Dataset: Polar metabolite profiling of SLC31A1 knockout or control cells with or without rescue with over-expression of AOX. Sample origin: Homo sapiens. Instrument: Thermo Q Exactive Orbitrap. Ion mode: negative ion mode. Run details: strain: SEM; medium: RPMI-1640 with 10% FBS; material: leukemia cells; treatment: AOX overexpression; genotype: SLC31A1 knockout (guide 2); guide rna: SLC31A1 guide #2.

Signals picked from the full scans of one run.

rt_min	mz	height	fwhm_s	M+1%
9.86	191.020	6.5e7	19	7
9.86	147.030	6.4e7	19	6
9.86	129.019	4.8e7	22	6
9.86	209.031	2.3e7	19	-
9.86	111.009	1.3e7	28	-
9.86	401.058	1.1e7	15	-
9.86	419.069	9.5e6	14	13
9.86	99.009	6.8e6	24	-
9.86	383.047	6.8e6	15	12
9.86	165.041	6.7e6	24	-
9.86	101.024	4.5e6	28	-
9.86	85.030	3.9e6	9	-
9.86	83.014	2.7e6	24	-
9.86	408.048	2.5e6	14	-
9.86	164.057	2.0e6	22	-
9.88	409.044	9.2e6	14	14
9.88	427.054	8.1e6	14	-
9.88	391.033	3.3e6	14	16
9.89	75.009	2.9e6	6	-
9.89	210.034	1.7e6	16	-
9.93	606.076	3.0e6	13	24
9.99	75.009	1.2e7	6	-
10.04	425.039	4.8e6	13	10
10.04	407.028	3.8e6	13	-
10.05	341.073	3.3e6	27	-
10.06	75.009	1.8e7	7	-
10.09	94.981	4.8e6	30	-
10.11	163.025	2.9e7	14	5
10.11	207.015	2.7e7	14	6
10.11	423.023	7.5e6	10	14
10.11	415.037	5.5e6	11	13
10.11	422.027	2.0e6	9	-
10.19	105.019	8.0e6	17	-
10.31	105.019	1.5e7	17	3
10.34	135.030	3.4e6	12	-
10.34	177.004	2.7e6	17	5
10.34	170.994	2.5e6	11	7
10.34	395.028	2.0e6	15	14
10.34	363.002	1.9e6	13	9
10.36	96.970	3.4e6	9	-
10.36	123.999	1.8e6	9	-
10.41	133.014	1.9e7	11	4
10.41	115.004	2.3e6	14	4
10.46	321.047	2.1e6	11	11
10.49	179.056	1.3e7	14	7
10.51	393.013	3.6e6	12	13
10.54	123.999	2.0e6	12	-
10.62	423.023	6.1e7	20	14
10.62	207.015	5.2e7	20	7
10.62	422.027	1.5e7	20	-
10.62	415.037	2.5e6	19	14
10.62	437.019	1.8e6	15	-
10.62	135.025	1.8e6	9	-
10.64	135.030	2.3e8	18	-
10.67	136.033	1.0e7	18	-
10.67	137.034	2.4e6	17	-
10.69	135.025	1.7e6	12	-
10.74	123.999	2.5e6	11	-
10.77	379.033	3.6e6	26	11
10.77	565.050	2.4e6	13	-
10.77	363.038	2.2e6	21	-
10.79	105.019	4.7e6	12	-
10.79	94.981	4.4e6	12	-
10.84	402.996	5.7e6	15	10
10.87	94.981	4.3e6	5	-
10.87	75.009	3.9e6	27	-
10.87	111.009	2.5e6	32	-
10.95	94.981	4.4e6	8	-
11.07	341.073	2.5e6	13	-
11.10	118.999	1.9e7	14	3
11.10	335.007	5.7e6	9	-
11.20	136.033	2.0e6	11	-
11.20	402.012	1.7e6	14	-
11.28	335.043	1.2e7	16	-
11.28	94.981	4.4e6	14	-
11.28	334.047	3.0e6	16	-
11.30	267.036	4.8e6	13	9
11.30	425.039	2.6e6	14	-
11.30	279.036	1.7e6	11	9
11.33	88.988	8.3e6	5	-
11.40	427.055	3.1e6	11	13
11.41	165.041	3.1e7	18	-
11.41	209.031	1.7e7	17	7
11.43	88.988	6.0e7	5	2
11.43	307.012	4.7e6	8	9
11.43	220.940	4.0e6	12	-
11.43	166.044	1.8e6	14	-
11.48	88.988	5.9e7	8	-
11.61	94.981	3.6e6	12	-
11.63	88.988	2.3e7	6	-
11.79	94.981	4.1e6	8	-
11.79	442.018	3.1e6	17	-
11.89	152.989	5.0e6	17	-
11.89	111.009	2.2e6	31	-
11.92	197.987	2.0e8	15	7
11.92	153.997	1.1e8	12	6
11.92	123.999	1.6e7	15	6
11.92	191.020	1.2e7	15	6
11.92	106.996	6.7e6	18	10
11.94	333.047	1.7e6	23	-
